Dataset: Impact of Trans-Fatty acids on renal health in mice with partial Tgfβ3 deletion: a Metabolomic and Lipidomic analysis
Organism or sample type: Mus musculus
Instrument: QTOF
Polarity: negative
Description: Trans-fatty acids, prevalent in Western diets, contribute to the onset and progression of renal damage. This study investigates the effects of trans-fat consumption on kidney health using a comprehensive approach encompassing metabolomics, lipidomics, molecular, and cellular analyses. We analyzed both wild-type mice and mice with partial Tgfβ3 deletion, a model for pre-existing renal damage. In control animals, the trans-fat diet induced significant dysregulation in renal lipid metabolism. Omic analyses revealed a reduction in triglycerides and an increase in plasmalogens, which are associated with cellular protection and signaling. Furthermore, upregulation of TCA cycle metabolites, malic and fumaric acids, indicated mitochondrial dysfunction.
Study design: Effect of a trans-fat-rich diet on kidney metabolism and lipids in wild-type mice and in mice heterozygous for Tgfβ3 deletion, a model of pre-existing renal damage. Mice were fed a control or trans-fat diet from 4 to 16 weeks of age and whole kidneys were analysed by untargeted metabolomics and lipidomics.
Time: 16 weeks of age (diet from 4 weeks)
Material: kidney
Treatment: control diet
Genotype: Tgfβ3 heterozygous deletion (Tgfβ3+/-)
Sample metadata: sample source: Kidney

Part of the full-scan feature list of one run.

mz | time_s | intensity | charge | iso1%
1000.942 | 825 | 1.4e3 | - | -
923.492 | 825 | 1.4e3 | - | -
792.539 | 826 | 2.6e3 | - | -
1029.512 | 826 | 1.2e3 | - | -
821.534 | 826 | 1.0e3 | - | -
110.983 | 827 | 2.3e3 | - | -
150.010 | 827 | 1.1e3 | - | -
743.540 | 828 | 2.3e3 | - | -
852.488 | 828 | 1.3e3 | - | -
966.537 | 828 | 8.9e2 | - | -
950.489 | 829 | 1.1e3 | - | -
949.492 | 829 | 1.0e3 | - | -
1000.498 | 830 | 1.3e3 | - | -
793.540 | 830 | 1.3e3 | - | -
837.485 | 830 | 1.1e3 | - | -
953.429 | 830 | 1.1e3 | 1 | 64
872.483 | 831 | 1.6e3 | 1 | 48
736.549 | 831 | 1.5e3 | 1 | 45
886.507 | 831 | 1.5e3 | - | -
838.432 | 831 | 1.4e3 | 1 | 67
901.482 | 831 | 1.1e3 | - | -
438.099 | 831 | 9.6e2 | - | -
1014.508 | 831 | 9.4e2 | - | -
720.496 | 832 | 1.8e3 | - | -
313.078 | 833 | 1.9e3 | - | -
936.455 | 833 | 1.3e3 | - | -
180.987 | 834 | 3.5e3 | - | -
932.510 | 834 | 1.7e3 | 1 | 52
836.480 | 834 | 1.6e3 | - | -
1520.068 | 834 | 9.0e2 | 1 | 88
875.486 | 835 | 3.5e3 | - | -
878.524 | 835 | 2.3e3 | - | -
885.439 | 835 | 2.3e3 | 1 | 61
868.465 | 835 | 2.3e3 | - | -
869.461 | 835 | 2.0e3 | 1 | 53
942.469 | 835 | 1.9e3 | - | -
303.233 | 835 | 1.8e3 | - | -
951.419 | 835 | 1.4e3 | - | -
818.531 | 835 | 1.3e3 | - | -
957.518 | 835 | 1.2e3 | - | -
1001.508 | 835 | 9.3e2 | - | -
925.443 | 835 | 8.8e2 | 1 | 75
855.531 | 835 | 8.8e2 | - | -
952.423 | 836 | 2.2e3 | - | -
240.061 | 837 | 2.9e3 | - | -
1032.530 | 837 | 9.6e2 | - | -
937.609 | 838 | 2.2e3 | 1 | 67
979.508 | 838 | 2.1e3 | - | -
1000.041 | 838 | 1.3e3 | 1 | 57
948.491 | 838 | 1.3e3 | - | -
794.525 | 838 | 1.2e3 | - | -
965.536 | 838 | 1.2e3 | - | -
708.497 | 838 | 1.1e3 | - | -
1007.528 | 838 | 1.1e3 | - | -
74.991 | 838 | 1.1e3 | - | -
1030.520 | 839 | 2.0e3 | - | -
879.530 | 839 | 1.3e3 | - | -
943.474 | 839 | 1.2e3 | - | -
1003.510 | 840 | 3.1e3 | 1 | 63
963.537 | 840 | 3.0e3 | - | -
816.532 | 840 | 2.8e3 | - | -
972.491 | 840 | 1.9e3 | - | -
1000.524 | 840 | 1.8e3 | - | -
255.233 | 840 | 1.2e3 | - | -
123.005 | 840 | 1.0e3 | - | -
806.986 | 840 | 9.5e2 | - | -
1024.506 | 841 | 1.6e3 | 1 | 60
989.520 | 841 | 1.2e3 | - | -
1092.490 | 841 | 8.9e2 | - | -
939.537 | 842 | 2.2e3 | 1 | 73
221.025 | 842 | 1.4e3 | - | -
1023.539 | 842 | 1.2e3 | - | -
1024.932 | 843 | 1.2e3 | - | -
1040.479 | 843 | 1.2e3 | - | -
973.494 | 843 | 1.1e3 | - | -
1042.482 | 843 | 1.0e3 | - | -
683.443 | 843 | 9.8e2 | - | -
584.526 | 844 | 2.8e3 | 1 | 53
817.535 | 844 | 1.6e3 | - | -
916.445 | 845 | 1.1e3 | 1 | 66
682.056 | 845 | 9.6e2 | - | -
1008.529 | 845 | 9.3e2 | - | -
906.487 | 846 | 1.4e3 | - | -
828.479 | 846 | 1.2e3 | - | -
805.482 | 846 | 1.2e3 | - | -
1041.483 | 846 | 9.8e2 | - | -
281.007 | 847 | 1.7e3 | - | -
329.029 | 847 | 1.1e3 | - | -
795.519 | 847 | 1.1e3 | - | -
1085.472 | 847 | 1.0e3 | - | -
68.996 | 847 | 8.9e2 | - | -
126.881 | 847 | 8.9e2 | - | -
915.442 | 848 | 1.3e3 | - | -
900.574 | 848 | 1.1e3 | - | -
733.546 | 848 | 9.9e2 | - | -
963.139 | 848 | 9.4e2 | - | -
938.533 | 849 | 3.6e3 | - | -
127.870 | 849 | 2.3e3 | - | -
608.526 | 849 | 1.7e3 | - | -
1036.552 | 849 | 1.5e3 | 2 | 86
